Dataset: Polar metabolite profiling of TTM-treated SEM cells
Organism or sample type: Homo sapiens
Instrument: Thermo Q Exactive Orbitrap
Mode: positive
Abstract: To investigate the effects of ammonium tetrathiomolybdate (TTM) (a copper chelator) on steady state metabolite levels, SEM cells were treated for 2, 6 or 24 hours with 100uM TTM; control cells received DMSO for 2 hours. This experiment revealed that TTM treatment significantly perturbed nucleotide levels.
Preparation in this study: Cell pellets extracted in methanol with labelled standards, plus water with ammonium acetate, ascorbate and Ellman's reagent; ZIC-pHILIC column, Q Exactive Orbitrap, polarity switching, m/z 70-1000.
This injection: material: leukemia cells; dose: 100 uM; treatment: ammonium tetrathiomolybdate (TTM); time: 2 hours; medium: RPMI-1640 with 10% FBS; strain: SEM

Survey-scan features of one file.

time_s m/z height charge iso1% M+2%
202 466.909 7.3e6 1 18 19
202 79.021 7.0e6 - - -
202 878.880 4.0e6 1 35 30
202 170.082 3.5e6 1 11 -
202 257.114 1.2e6 - - -
203 113.071 2.2e8 1 6 -
203 450.934 1.8e7 1 17 14
203 127.087 1.6e7 1 7 -
203 95.061 7.1e6 1 6 -
203 83.061 3.6e6 - - -
203 217.071 1.2e6 - - -
203 461.360 1.0e6 1 29 -
204 228.087 1.7e6 - - -
205 873.924 4.7e6 1 34 30
206 109.076 1.5e6 - - -
209 99.056 1.3e7 1 5 -
209 168.066 2.3e6 1 14 -
209 382.071 1.2e6 - - -
211 410.942 2.8e6 - - -
211 81.045 1.8e6 - - -
212 445.979 1.6e8 1 17 12
212 171.077 3.1e7 1 8 1
212 162.077 2.9e6 1 9 -
216 153.066 2.4e6 - - -
220 213.088 1.2e6 - - -
221 257.077 1.8e6 - - -
225 185.086 1.2e6 - - -
232 157.098 1.1e7 1 8 -
232 156.066 5.0e6 1 8 -
233 138.055 3.7e6 1 10 -
235 99.056 2.7e6 - - -
236 174.077 5.2e6 1 9 -
237 139.051 1.0e6 - - -
241 215.103 1.3e7 1 11 -
242 143.082 2.5e8 1 7 -
242 125.071 1.4e7 1 6 -
242 107.061 2.9e6 1 7 -
242 144.079 1.8e6 1 6 -
242 491.985 1.2e6 - - -
245 143.087 1.8e6 - - -
245 295.110 1.1e6 1 15 -
247 171.077 7.3e6 - - -
247 251.103 2.3e6 1 18 -
248 218.139 1.7e6 - - -
248 200.092 1.1e6 - - -
250 287.124 2.0e6 - - -
254 186.077 1.1e7 1 9 -
254 173.093 7.5e6 1 8 -
255 117.085 3.5e6 1 4 -
256 111.056 5.6e6 1 7 -
256 114.067 2.6e6 1 5 -
257 129.066 1.9e7 1 5 1
258 111.056 5.1e6 1 7 -
259 125.071 6.9e6 - - -
259 162.077 2.7e6 1 7 -
259 157.061 1.4e6 1 8 -
263 220.118 5.0e6 1 11 -
263 120.081 1.3e6 - - -
264 245.114 1.7e6 - - -
268 201.088 5.3e7 1 9 1
268 413.978 1.0e6 - - -
270 165.066 2.6e6 1 8 -
272 187.108 1.8e6 - - -
274 166.087 9.2e6 1 10 -
274 120.081 6.4e6 1 10 -
274 269.114 2.6e6 1 16 -
275 129.105 9.1e6 - - -
276 809.980 2.3e7 1 36 23
276 176.114 1.7e7 - - -
276 111.056 1.6e6 - - -
276 175.111 1.2e6 - - -
280 414.007 1.4e8 1 16 8
286 183.077 7.5e6 1 9 -
288 417.005 1.9e6 - - -
290 378.970 1.9e6 - - -
294 256.093 2.8e6 1 11 -
294 302.088 1.1e6 1 15 -
295 227.103 7.3e6 1 10 -
295 197.093 4.8e6 1 9 -
295 120.081 3.8e6 - - -
295 213.088 1.9e6 - - -
295 398.978 1.9e6 1 14 12
295 258.098 1.7e6 1 14 -
295 353.117 1.5e6 1 25 20
295 243.098 1.4e6 1 12 -
295 184.061 1.4e6 1 13 -
296 129.105 5.7e6 - - -
296 294.155 3.3e6 1 16 -
296 241.082 1.5e6 1 11 -
296 275.077 1.4e6 1 12 -
296 127.051 1.2e6 - - -
296 198.077 1.0e6 - - -
297 276.145 1.3e6 1 13 -
298 125.071 2.1e6 - - -
298 274.093 1.4e6 1 14 -
298 104.071 1.3e6 - - -
298 174.090 1.3e6 - - -
299 173.093 1.8e8 1 8 -
299 155.082 1.4e7 1 8 -
302 86.097 3.1e6 - - -
302 214.072 2.2e6 - - -
302 173.085 1.2e6 - - -
303 171.077 7.4e6 - - -
303 137.071 3.9e6 1 7 -
303 216.087 2.2e6 1 11 -
303 188.092 1.6e6 1 11 -
303 130.050 1.2e6 - - -
304 129.066 1.2e7 1 6 -
304 104.071 3.2e6 1 5 -
304 112.040 1.9e6 - - -
304 134.082 1.5e6 - - -
304 230.067 1.2e6 1 10 -
304 175.096 1.1e6 - - -
305 111.056 2.3e7 1 6 -
305 175.072 1.1e6 - - -
309 83.061 2.1e6 - - -
310 215.056 1.8e6 1 12 -
311 132.102 3.1e7 1 7 1
311 139.120 2.2e7 - - -
311 86.097 8.3e6 - - -
312 141.066 3.9e6 1 7 -
312 230.114 2.1e6 1 9 -
313 159.077 3.8e7 - - -
313 130.159 1.7e6 - - -
316 104.071 2.7e6 - - -
316 79.021 1.6e6 - - -
317 160.080 2.3e6 1 9 -
318 204.124 1.6e7 1 10 -
318 206.103 3.1e6 1 9 -
321 113.071 1.4e7 - - -
321 86.060 2.8e6 - - -
321 225.088 1.6e6 - - -
321 127.087 1.3e6 - - -
322 232.082 2.1e6 1 12 -
322 176.092 1.4e6 - - -
322 284.077 1.4e6 1 15 -
324 186.077 8.5e6 1 9 -
324 250.093 1.5e6 1 10 -
326 168.066 1.8e6 1 10 -
327 814.936 2.7e6 - - -
327 102.055 2.7e6 - - -
328 192.087 1.9e7 1 8 1
328 217.119 1.8e6 1 11 -
328 162.077 1.5e6 - - -
329 257.114 1.3e6 - - -
331 106.087 1.4e6 - - -
332 187.072 2.4e6 1 8 -
332 815.939 1.0e6 - - -
335 86.097 8.3e6 1 7 -
335 92.111 4.4e6 - - -
335 418.962 3.0e6 - - -
339 118.087 1.2e8 1 0 -
339 231.098 1.2e7 1 10 -
339 119.090 6.6e6 1 3 -
339 176.140 3.8e6 1 9 -
339 158.118 1.2e6 - - -
340 217.082 3.2e6 1 10 -
340 450.935 1.9e6 1 20 -
340 234.078 1.2e6 1 11 -
344 102.055 3.1e7 - - -
348 143.082 1.7e7 1 7 -
348 155.054 1.3e6 - - -
349 133.072 5.8e6 1 4 -
349 299.124 2.9e6 1 15 -
350 200.104 1.1e6 - - -
352 275.124 3.2e6 - - -
352 317.135 1.3e6 - - -
352 209.093 1.2e6 1 10 -
352 157.061 1.0e6 - - -
354 138.049 3.0e6 - - -
355 120.066 5.7e7 - - -
356 150.059 3.3e6 1 6 5
356 548.012 3.1e6 - - -
356 188.071 2.3e6 1 12 -
356 90.055 1.9e6 - - -
358 156.073 1.0e7 - - -
358 205.098 1.8e6 - - -
359 121.069 2.8e6 1 16 -
359 138.077 1.6e6 - - -
362 203.103 9.4e7 1 9 1
362 221.114 3.0e6 - - -
363 102.055 8.1e7 1 5 1
363 120.066 6.2e7 - - -
363 72.045 1.6e6 - - -
364 74.060 1.1e6 - - -
365 119.082 2.7e6 1 6 -
365 84.045 2.2e6 1 6 -
365 516.040 1.3e6 - - -
368 230.103 1.1e6 - - -
371 222.098 1.6e7 1 9 2
372 119.082 3.0e6 - - -
374 160.080 3.3e6 1 8 -
375 141.066 4.1e7 1 6 1
375 123.056 4.1e6 1 7 -
378 159.077 5.2e7 - - -
378 286.140 1.1e6 - - -
379 102.055 5.7e7 - - -
383 276.108 1.9e6 1 11 -
383 83.061 1.8e6 - - -
383 167.155 1.2e6 - - -
388 145.072 1.3e6 - - -
390 205.105 1.8e6 - - -
395 227.087 1.2e6 - - -
398 280.139 1.1e6 1 16 -
400 139.123 6.0e6 - - -
400 226.072 3.1e6 1 12 -
400 198.077 1.9e6 1 9 -
400 227.103 1.5e6 1 12 -
400 461.360 1.0e6 1 29 -
401 260.077 9.2e6 1 11 2
401 230.066 1.6e6 1 11 -
401 286.093 1.2e6 1 17 -
401 318.130 1.0e6 - - -
402 154.050 1.7e7 1 8 -
402 149.071 3.0e6 - - -
402 126.055 2.2e6 1 8 -
403 183.077 3.6e6 1 10 -
404 231.109 3.5e6 1 9 -
404 139.087 1.2e6 - - -
404 122.024 1.2e6 - - -
405 168.030 2.9e6 1 8 -
405 231.098 2.8e6 1 11 -
405 185.056 2.6e6 1 8 -
405 156.066 1.4e6 - - -
408 139.051 1.4e7 1 7 -
408 292.114 2.1e6 - - -
408 191.103 1.8e6 1 8 -
408 161.093 1.2e6 - - -
409 157.061 2.3e7 1 7 1
409 121.040 1.1e6 - - -
411 132.066 5.8e6 1 6 -
411 113.108 2.8e6 - - -
411 140.035 1.8e6 1 9 -
412 118.087 9.4e6 1 6 -
412 150.077 5.2e6 - - -
412 129.066 4.7e6 - - -
412 124.100 4.3e6 - - -
412 215.103 2.0e6 1 10 -
412 77.091 1.3e6 - - -
413 246.098 2.6e6 1 13 -
415 222.098 2.0e7 1 8 -
416 244.080 1.7e6 1 9 -
417 158.154 4.3e6 1 11 -
418 213.088 1.1e7 1 13 -
418 169.098 2.6e6 - - -
418 202.119 2.0e6 1 11 -
418 278.124 1.5e6 1 16 -
424 122.085 2.3e7 - - -
424 70.065 4.4e6 - - -
425 116.071 1.9e8 1 0 -
425 117.074 1.2e7 1 2 -
427 116.075 1.3e6 - - -
428 241.155 1.2e6 - - -
430 118.087 7.2e6 - - -
430 288.120 3.1e6 1 13 -
431 173.056 2.3e7 1 6 1
431 231.109 3.1e6 - - -
431 269.114 1.0e6 - - -
434 247.093 9.5e6 - - -
434 186.088 1.8e6 1 11 -
435 230.078 6.3e6 - - -
438 248.096 1.0e6 - - -
439 290.088 2.9e6 1 13 -
439 254.033 1.4e6 - - -
442 182.082 7.2e6 1 9 -
442 136.076 2.0e6 1 9 -
442 206.103 1.3e6 - - -
443 192.109 1.0e7 - - -
443 187.072 9.7e6 1 9 -
443 145.100 2.5e6 - - -
443 371.124 2.4e6 1 11 -
443 174.085 2.3e6 - - -
443 169.061 2.2e6 1 9 -
443 257.077 1.9e6 1 12 -
443 165.055 1.8e6 1 11 -
445 217.082 1.7e7 1 9 1
445 337.153 1.1e6 1 12 -
448 189.088 6.8e7 1 8 1
448 171.077 1.2e7 1 8 2
448 153.066 4.3e6 - - -
452 294.083 2.3e6 1 10 -
452 191.103 1.5e6 - - -
453 150.077 5.1e6 - - -
453 233.114 2.3e6 1 10 -
454 227.103 1.7e6 1 13 -
454 202.072 1.7e6 - - -
455 162.113 2.5e7 1 7 -
455 225.088 1.3e6 - - -
456 274.104 1.6e7 1 11 -
456 255.098 1.8e6 - - -
457 230.114 2.5e6 1 10 -
458 146.118 1.5e7 1 7 -
458 204.087 5.7e6 1 8 -
458 246.109 2.9e6 1 11 -
458 278.088 2.4e6 1 12 -
458 236.077 1.5e6 - - -
460 201.088 8.1e6 1 9 -
460 229.082 5.0e6 1 9 -
460 245.114 1.1e6 - - -
464 88.112 1.2e6 - - -
465 316.103 3.8e6 - - -
465 175.108 1.1e6 - - -
468 249.109 4.6e6 1 10 -
468 199.108 2.4e6 1 11 -
469 243.098 1.4e7 1 11 -
469 261.109 3.1e6 1 12 -
469 224.077 1.8e6 - - -
469 422.033 1.4e6 1 19 -
470 111.092 4.0e6 - - -
475 149.027 2.3e6 - - -
476 225.049 5.2e6 1 8 -
478 166.054 1.8e7 1 6 -
478 172.067 3.6e6 - - -
479 121.040 5.6e6 1 9 -
479 203.059 1.6e6 - - -
479 306.130 1.1e6 - - -
480 243.048 1.4e6 - - -
481 203.067 3.2e8 1 8 1
481 185.056 1.3e8 1 7 1
481 167.046 5.4e7 1 9 1
481 137.035 3.8e7 1 6 1
481 155.046 1.5e7 1 7 -
481 139.051 5.8e6 1 7 -
481 109.040 2.5e6 - - -
481 123.056 2.4e6 - - -
481 149.035 2.2e6 - - -
481 204.064 2.0e6 - - -
483 184.061 1.2e7 1 11 72
483 314.054 5.8e6 - - -
483 272.077 2.8e6 1 15 -
483 199.072 2.5e6 1 11 -
483 332.065 2.4e6 - - -
483 128.035 2.2e6 - - -
483 342.049 1.9e6 - - -
483 326.089 1.8e6 - - -
483 291.119 1.7e6 - - -
483 271.093 1.7e6 - - -
483 328.105 1.2e6 - - -
483 344.065 1.2e6 - - -
483 188.104 1.1e6 - - -
484 162.077 1.0e7 1 7 -
484 178.072 1.0e7 1 7 -
484 160.061 7.7e6 1 6 -
484 247.058 7.0e6 1 5 -
484 252.108 4.2e6 - - -
484 192.109 3.9e6 - - -
484 186.040 2.3e6 - - -
484 144.066 2.2e6 - - -
484 248.077 2.1e6 - - -
484 347.090 1.9e6 1 35 -
484 258.098 1.6e6 - - -
484 280.103 1.6e6 - - -
484 393.123 1.5e6 1 20 -
484 306.119 1.5e6 - - -
485 212.096 1.7e7 - - -
485 171.113 4.1e6 - - -
485 142.050 3.9e6 1 7 -
485 244.082 3.4e6 - - -
485 273.109 2.9e6 1 11 -
485 286.093 2.5e6 - - -
485 104.071 2.4e6 - - -
485 174.077 2.4e6 - - -
485 346.114 2.3e6 - - -
485 236.077 1.8e6 - - -
485 319.007 1.6e6 - - -
485 373.125 1.5e6 - - -
485 302.088 1.3e6 - - -
485 315.119 1.2e6 - - -
485 245.077 1.1e6 - - -
485 84.045 1.0e6 - - -
486 293.099 4.4e6 1 10 -
486 262.093 3.9e6 - - -
486 232.082 3.7e6 1 11 -
486 292.103 3.5e6 1 10 12
486 323.013 3.2e6 - - -
486 303.119 1.5e6 - - -
487 217.082 1.7e7 1 9 -
487 130.050 2.0e6 - - -
487 334.114 1.6e6 - - -
487 297.098 1.3e6 - - -
487 115.123 1.2e6 - - -
487 308.098 1.1e6 - - -
488 298.095 4.8e6 1 10 -
488 143.046 2.5e6 - - -
489 320.098 1.0e7 1 13 2
489 392.120 9.5e6 - - -
489 156.030 6.2e6 - - -
489 191.067 3.3e6 - - -
489 172.061 2.1e6 - - -
489 322.114 1.8e6 - - -
491 190.072 1.1e7 1 8 -
491 234.098 8.4e6 - - -
491 214.072 5.5e6 - - -
491 216.087 2.1e6 - - -
491 303.050 2.0e6 - - -
491 235.093 1.6e6 - - -
492 158.093 1.4e6 - - -
492 666.134 1.1e6 1 27 -
494 113.108 2.7e6 1 10 -
494 257.114 2.2e6 - - -
